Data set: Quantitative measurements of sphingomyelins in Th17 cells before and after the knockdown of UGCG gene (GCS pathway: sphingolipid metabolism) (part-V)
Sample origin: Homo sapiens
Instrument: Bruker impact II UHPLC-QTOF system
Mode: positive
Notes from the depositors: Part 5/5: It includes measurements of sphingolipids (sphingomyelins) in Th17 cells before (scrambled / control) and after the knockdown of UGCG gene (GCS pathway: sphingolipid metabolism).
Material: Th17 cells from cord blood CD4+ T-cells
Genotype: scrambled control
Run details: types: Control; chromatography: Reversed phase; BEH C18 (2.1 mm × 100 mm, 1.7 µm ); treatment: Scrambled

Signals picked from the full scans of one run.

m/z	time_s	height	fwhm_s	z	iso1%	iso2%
707.548	486	2.9e3	7	1	55	54
782.715	486	1.1e3	10	-	-	-
733.537	486	1.3e3	22	-	-	-
954.784	486	1.1e3	6	1	60	-
733.502	487	9.3e2	21	-	-	-
528.408	487	1.1e3	156	-	-	-
385.343	487	8.2e2	20	-	-	-
681.492	487	8.0e2	20	-	-	-
508.373	487	7.9e2	4	-	-	-
584.470	488	1.6e3	480	-	-	-
884.752	488	1.1e3	13	1	66	-
572.168	488	8.6e2	11	-	-	-
753.556	488	8.6e2	5	-	-	-
769.572	488	7.9e2	5	-	-	-
729.634	488	2.3e3	6	1	48	-
658.507	488	1.6e3	396	-	-	-
349.276	488	1.5e3	87	-	-	-
928.768	488	1.1e3	8	-	-	-
563.538	488	1.0e3	4	-	-	-
846.698	488	9.2e2	6	-	-	-
368.337	488	8.6e2	21	-	-	-
785.659	489	1.5e3	8	-	-	-
306.227	489	1.3e3	90	-	-	-
1142.355	489	9.6e2	3	1	107	-
597.485	489	8.3e2	5	-	-	-
419.314	489	8.2e2	17	-	-	-
801.633	489	5.1e3	7	-	-	-
780.704	489	4.0e3	7	-	-	-
561.558	489	1.8e3	5	1	39	-
623.479	489	1.5e3	5	-	-	-
777.620	489	9.4e2	5	-	-	-
564.358	489	8.4e2	13	-	-	-
625.478	489	8.4e2	4	-	-	-
705.582	490	3.0e3	24	1	44	-
578.585	490	1.8e3	5	1	37	-
683.598	490	1.7e3	4	1	53	-
832.735	490	1.5e3	8	-	-	-
700.625	490	1.4e3	4	-	-	-
767.531	490	9.4e2	130	-	-	-
492.400	490	7.8e2	12	-	-	-
346.153	490	7.7e2	47	-	-	-
276.195	490	7.6e2	12	-	-	-
806.720	490	3.4e3	7	1	64	26
411.198	490	2.5e3	123	-	-	-
745.520	490	1.8e3	4	1	49	65
760.642	490	1.0e3	27	-	-	-
929.773	490	8.1e2	6	-	-	-
802.637	491	2.8e3	7	-	-	-
721.554	491	2.7e3	4	1	45	21
903.735	491	2.7e3	7	1	62	-
853.664	491	2.4e3	8	1	57	-
679.540	491	1.9e3	5	1	46	-
727.542	491	1.5e3	6	1	55	57
811.674	491	1.1e3	9	1	81	-
453.428	491	1.1e3	3	-	-	-
786.662	491	8.8e2	7	-	-	-
740.706	491	8.3e2	2	-	-	-
325.319	491	7.7e2	17	-	-	-
425.397	491	5.5e3	4	1	39	-
827.649	491	4.9e3	7	1	57	26
537.522	491	3.9e3	4	1	39	-
658.611	491	2.4e3	5	1	44	-
781.708	491	2.1e3	7	-	-	-
680.688	491	1.6e3	3	1	44	-
747.552	491	1.6e3	14	1	70	-
943.675	491	1.3e3	5	-	-	-
833.738	491	1.1e3	6	-	-	-
732.719	491	1.0e3	3	-	-	-
720.549	491	7.5e2	21	-	-	-
784.583	491	7.5e2	4	-	-	-
775.618	492	3.8e3	7	1	56	-
754.689	492	2.8e3	7	1	54	-
552.569	492	1.9e3	5	1	36	-
759.639	492	1.7e3	12	-	-	-
945.679	492	8.5e2	4	-	-	-
710.382	492	8.2e2	11	-	-	-
724.714	492	2.1e3	5	1	58	-
439.379	492	1.6e3	6	-	-	-
289.038	492	8.2e2	12	-	-	-
535.542	493	3.3e3	6	1	48	-
602.520	493	1.5e3	7	-	-	-
902.754	493	1.1e3	7	-	-	-
599.501	493	2.4e3	8	1	53	-
576.504	493	2.3e3	7	1	41	-
877.721	493	2.3e3	6	1	55	37
917.661	493	1.5e3	6	1	72	-
526.429	494	2.7e3	519	-	-	-
573.486	494	2.6e3	8	1	46	-
412.070	494	2.1e3	488	1	32	-
511.145	494	1.9e3	80	-	-	-
597.464	494	1.4e3	6	-	-	-
275.257	494	9.0e2	200	-	-	-
722.567	494	8.2e2	6	-	-	-
851.706	494	4.8e3	6	1	61	22
547.471	494	3.4e3	7	1	39	-
257.246	494	9.5e2	4	-	-	-
308.050	494	8.5e2	20	-	-	-
575.500	495	5.7e3	8	-	-	-
509.527	495	4.2e3	4	1	39	-
891.647	495	2.6e3	6	1	50	52
526.554	495	2.2e3	4	-	-	-
521.454	495	1.3e3	7	-	-	-
531.509	495	9.8e2	5	-	-	-
543.338	495	9.0e2	108	-	-	-
626.519	495	8.2e2	6	-	-	-
601.468	495	7.7e2	43	-	-	-
615.484	495	8.5e2	60	-	-	-
865.630	496	4.1e3	6	1	56	67
660.486	496	1.1e3	144	-	-	-
371.237	496	7.7e2	15	-	-	-
868.634	496	1.3e3	7	-	-	-
733.610	496	9.7e2	27	-	-	-
600.465	497	1.7e3	476	-	-	-
549.484	497	1.3e3	11	-	-	-
945.724	497	1.1e3	7	1	63	-
924.796	497	8.4e2	7	1	69	-
488.356	497	7.9e2	18	-	-	-
839.615	497	4.3e3	6	1	55	-
371.100	498	1.1e3	255	-	-	-
764.601	498	8.5e2	6	-	-	-
969.829	499	1.6e3	5	-	-	-
733.506	499	7.6e2	3	-	-	-
747.620	499	7.5e2	4	-	-	-
523.543	499	9.4e2	7	-	-	-
549.558	500	1.7e3	7	1	43	-
970.832	500	1.1e3	5	-	-	-
258.898	500	8.3e2	7	-	-	-
214.251	500	8.3e2	23	-	-	-
738.730	501	1.2e3	4	-	-	-
790.589	501	1.1e3	24	-	-	-
735.507	501	9.6e2	4	-	-	-
861.767	501	9.6e2	13	1	78	-
819.788	502	1.1e3	5	-	-	-
858.686	502	8.2e2	5	-	-	-
856.683	502	3.8e3	7	-	-	-
881.695	502	1.9e3	9	1	85	42
736.577	502	1.7e3	11	-	-	-
737.578	502	1.3e3	9	-	-	-
615.485	502	9.0e2	38	-	-	-
907.710	502	8.3e2	7	-	-	-
857.745	502	8.0e2	4	-	-	-
839.706	503	1.8e3	7	1	59	-
860.766	503	1.5e3	8	-	-	-
926.806	503	1.4e3	15	1	74	-
632.631	503	7.7e2	7	-	-	-
947.733	503	2.0e3	11	1	64	-
528.172	503	1.8e3	203	-	-	-
873.727	503	1.3e3	38	-	-	-
768.738	503	8.8e2	4	-	-	-
441.333	503	8.2e2	12	-	-	-
834.751	504	4.3e3	7	1	63	-
307.032	504	3.1e3	477	-	-	-
241.886	504	1.8e3	99	-	-	-
774.646	504	1.1e3	5	-	-	-
328.382	504	8.3e2	14	-	-	-
347.314	504	7.9e2	30	-	-	-
446.886	504	7.5e2	23	-	-	-
905.752	505	4.7e3	5	1	60	24
601.517	505	4.8e3	9	1	47	-
813.689	505	2.4e3	9	1	55	-
831.669	505	2.1e3	8	-	-	-
731.650	505	2.0e3	4	1	60	-
453.428	505	1.6e3	4	-	-	-
589.589	505	1.2e3	7	1	57	-
651.511	505	1.1e3	6	-	-	-
747.623	506	4.4e3	4	1	54	25
945.691	506	2.2e3	5	1	58	79
606.616	506	1.5e3	5	-	-	-
616.460	506	1.1e3	63	-	-	-
532.382	506	1.0e3	463	-	-	-
787.667	506	4.0e3	28	1	49	28
627.533	506	2.3e3	7	1	38	30
565.555	506	1.0e3	4	-	-	-
748.542	506	7.5e2	47	-	-	-
414.068	507	1.2e3	154	-	-	-
903.808	507	9.5e2	7	-	-	-
515.410	507	7.8e2	11	-	-	-
587.365	507	7.5e2	22	2	68	-
919.676	507	2.9e3	6	1	65	64
708.720	507	1.4e3	4	1	46	-
848.512	508	9.2e2	19	-	-	-
604.535	508	9.2e2	9	-	-	-
231.890	509	3.3e3	422	-	-	-
256.905	509	1.8e3	137	-	-	-
580.600	509	8.4e2	7	-	-	-
893.661	510	5.3e3	7	1	55	56
752.745	510	1.8e3	5	1	59	-
625.497	510	7.9e2	6	-	-	-
563.574	510	2.1e3	7	1	43	-
291.017	510	1.6e3	372	-	-	-
337.042	510	7.8e2	37	-	-	-
268.958	511	8.5e2	33	-	-	-
767.403	511	2.1e3	143	-	-	-
549.485	511	1.7e3	8	1	49	-
768.399	512	2.2e3	206	-	-	-
537.558	512	2.1e3	5	1	43	-
704.512	512	1.1e3	35	1	48	-
261.101	512	4.6e3	446	-	-	-
554.584	512	1.7e3	5	-	-	-
864.790	512	1.0e3	12	-	-	-
738.532	512	9.0e2	5	1	63	-
263.099	513	2.4e3	230	-	-	-
335.044	513	1.7e3	118	-	-	-
266.923	513	9.0e2	41	-	-	-
513.143	514	1.9e3	88	-	-	-
888.797	514	1.0e3	11	1	69	-
523.470	514	8.0e2	4	-	-	-
711.510	514	8.4e2	8	-	-	-
283.174	514	7.9e2	14	-	-	-
229.892	515	3.2e3	430	-	-	-
882.660	515	9.7e2	7	1	69	55
954.829	515	9.3e2	9	-	-	-
577.590	515	1.3e3	8	-	-	-
909.726	515	1.2e3	10	1	67	-
975.758	515	9.3e2	9	1	72	-
846.834	515	7.8e2	2	-	-	-
288.218	516	1.1e3	23	-	-	-
266.960	516	8.1e2	9	-	-	-
722.735	516	7.9e2	3	-	-	-
883.710	516	4.1e3	7	1	65	-
862.781	517	3.6e3	9	1	58	-
867.737	517	1.4e3	7	1	55	-
551.574	517	1.1e3	5	-	-	-
661.529	517	1.1e3	6	-	-	-
685.495	517	1.0e3	5	1	65	-
497.233	517	7.6e2	8	-	-	-
494.230	518	2.8e3	395	-	-	-
239.888	518	2.3e3	43	-	-	-
535.506	518	1.4e3	7	-	-	-
885.716	518	1.1e3	9	-	-	-
841.722	518	2.0e3	8	1	69	33
802.680	518	1.6e3	6	-	-	-
950.758	518	1.5e3	7	-	-	-
847.818	518	1.4e3	4	1	57	-
268.922	518	9.0e2	56	-	-	-
886.779	518	8.2e2	3	-	-	-
869.801	518	8.1e2	5	-	-	-
881.660	518	7.7e2	7	-	-	-
883.663	519	7.9e2	2	-	-	-
803.668	519	7.8e2	4	-	-	-
785.696	519	1.2e3	5	1	57	-
629.550	519	7.9e2	12	-	-	-
947.706	520	3.8e3	5	1	63	69
928.827	520	1.7e3	8	1	68	-
603.532	521	3.1e3	9	1	49	-
775.654	521	2.2e3	4	1	59	-
949.755	521	2.0e3	9	-	-	-
509.490	521	2.0e3	4	1	41	-
565.352	521	1.1e3	79	-	-	-
759.680	521	1.1e3	4	1	71	-
634.647	521	8.0e2	5	-	-	-
514.146	521	8.0e2	20	-	-	-
815.698	521	3.5e3	31	1	63	27
481.459	521	9.5e2	3	-	-	-
537.523	521	9.1e2	5	-	-	-
791.561	521	8.2e2	11	-	-	-
382.040	521	8.0e2	71	-	-	-
262.104	522	7.8e2	50	-	-	-
383.109	522	8.7e2	88	-	-	-
332.102	522	7.8e2	7	-	-	-
368.337	522	7.5e2	34	-	-	-
541.448	523	7.5e2	10	-	-	-
495.235	523	1.1e3	140	-	-	-
921.691	524	4.7e3	6	1	60	68
577.516	524	1.3e3	11	-	-	-
736.752	525	1.2e3	5	1	73	-
393.890	525	7.8e2	8	-	-	-
577.333	526	8.2e2	173	-	-	-
892.821	526	8.7e2	7	-	-	-
895.676	527	5.5e3	5	1	70	62
780.777	527	8.5e2	4	-	-	-
591.604	528	1.4e3	8	1	41	-
608.631	528	8.1e2	6	-	-	-
878.134	528	7.8e2	31	-	-	-
551.501	530	1.6e3	10	1	53	-
565.589	530	9.9e2	9	-	-	-
910.688	530	1.1e3	5	1	64	59
289.038	531	9.1e2	30	-	-	-
512.413	531	2.5e3	500	-	-	-
890.813	531	1.6e3	8	1	82	-
866.805	531	1.2e3	11	-	-	-
911.741	532	1.6e3	8	1	67	-
855.718	533	3.0e3	5	1	56	27
839.743	533	1.1e3	8	1	82	-
885.726	534	3.3e3	8	1	61	35
563.537	534	1.8e3	5	1	42	-
869.752	534	1.1e3	7	1	56	-
216.018	534	7.8e2	13	-	-	-
855.669	534	7.6e2	6	-	-	-
864.797	534	3.3e3	8	1	55	-
813.727	534	2.5e3	7	1	63	-
808.771	534	1.2e3	6	1	55	-
327.902	534	8.7e2	64	-	-	-
382.105	535	2.7e3	481	-	-	-
535.506	535	2.0e3	7	1	45	-
673.586	535	1.2e3	5	-	-	-
834.786	535	8.9e2	8	-	-	-
689.560	535	3.1e3	6	1	55	-
715.526	535	1.6e3	5	-	-	-
557.346	535	7.6e2	16	-	-	-
935.798	535	7.5e2	7	-	-	-
875.850	536	1.0e3	4	1	65	-
853.666	536	9.7e2	6	1	57	-
579.605	536	8.5e2	7	-	-	-
615.453	536	1.1e3	24	-	-	-
951.771	537	3.1e3	6	1	67	-
930.843	537	2.4e3	8	1	72	-
736.572	538	7.9e2	8	-	-	-
859.710	538	5.3e3	8	1	67	28
523.469	538	8.7e2	4	-	-	-
838.782	539	5.6e3	9	1	58	22
509.490	539	3.3e3	5	1	44	-
843.737	539	1.9e3	9	1	56	-
470.418	539	8.5e2	116	-	-	-
787.712	539	3.9e3	4	1	49	15
454.244	539	1.0e3	273	-	-	-
659.480	539	8.3e2	53	-	-	-
647.571	540	5.9e3	5	1	51	13
949.722	540	4.2e3	5	1	67	73
496.230	540	1.7e3	134	-	-	-
563.440	540	8.4e2	10	-	-	-
831.682	540	8.2e2	7	-	-	-
289.255	541	8.3e2	97	-	-	-
537.392	541	7.6e2	5	-	-	-
371.257	541	7.6e2	24	-	-	-
385.343	542	7.9e2	22	-	-	-
634.449	542	2.0e3	506	-	-	-
515.410	542	8.4e2	33	-	-	-
923.707	543	2.3e3	5	1	62	86
577.516	544	9.6e2	19	-	-	-
694.462	544	8.2e2	29	-	-	-
587.364	544	8.0e2	46	-	-	-
289.038	544	7.5e2	10	-	-	-
579.532	547	8.5e2	20	-	-	-
332.296	549	1.4e3	96	-	-	-
333.280	549	8.4e2	100	-	-	-
289.021	549	1.6e3	101	-	-	-
610.647	550	8.0e2	4	2	73	-
593.620	551	1.2e3	7	-	-	-
387.233	551	9.6e2	24	-	-	-
939.771	551	8.1e2	5	-	-	-
1053.919	551	9.8e2	5	-	-	-
760.460	551	8.4e2	234	-	-	-
288.216	552	7.8e2	14	-	-	-
563.538	552	3.2e3	6	1	42	-
913.758	552	1.2e3	9	1	65	-
571.458	552	1.0e3	505	-	-	-
720.550	552	8.9e2	139	-	-	-
881.697	553	1.1e3	5	-	-	-
405.349	553	8.8e2	43	-	-	-
716.548	553	8.1e2	140	-	-	-
836.803	553	1.4e3	5	1	63	-
892.829	553	1.1e3	10	-	-	-
288.218	553	9.9e2	64	-	-	-
736.573	553	7.9e2	13	-	-	-
453.245	554	3.5e3	408	-	-	-
841.758	554	3.0e3	5	1	49	-
979.802	555	8.1e2	9	1	95	-
958.874	555	9.2e2	10	-	-	-
422.212	556	1.6e3	413	-	-	-
297.239	556	8.3e2	96	-	-	-
888.746	557	1.4e3	9	1	45	-
866.812	558	1.6e3	10	1	68	-
815.743	558	4.4e3	5	1	64	20
953.787	558	4.3e3	6	1	62	33
932.858	558	3.6e3	7	1	64	27
565.552	558	1.6e3	6	1	49	-
937.813	558	1.2e3	7	1	74	-
291.055	558	1.0e3	377	-	-	-
887.742	559	2.3e3	10	-	-	-
444.330	559	8.6e2	269	-	-	-
262.104	559	7.6e2	4	-	-	-
810.787	559	7.6e2	3	-	-	-
452.392	561	1.6e3	518	-	-	-
326.207	561	7.6e2	42	-	-	-
720.587	562	8.4e2	24	-	-	-
691.575	562	1.2e3	6	1	50	-
911.799	563	4.0e3	5	1	73	27
951.738	563	9.8e2	4	1	93	65
245.901	564	8.0e2	54	-	-	-
564.357	564	7.6e2	82	-	-	-
242.879	564	1.5e3	394	-	-	-
524.366	565	8.1e2	18	-	-	-
571.427	566	9.6e2	72	-	-	-
499.313	567	7.5e2	23	-	-	-
736.570	568	7.6e2	5	-	-	-
885.784	568	3.6e3	5	1	60	24
333.298	569	1.2e3	232	-	-	-
289.037	570	8.2e2	18	-	-	-
396.825	571	8.0e2	91	-	-	-
941.787	571	9.4e2	10	-	-	-
1007.832	572	7.7e2	8	-	-	-
813.445	572	8.5e2	303	-	-	-
591.569	573	7.7e2	6	-	-	-
635.454	574	1.0e3	247	-	-	-
869.788	574	8.4e2	4	-	-	-
471.206	574	8.1e2	51	-	-	-
449.861	574	7.8e2	13	-	-	-
885.764	575	2.0e3	6	1	55	-
915.773	575	1.3e3	9	-	-	-
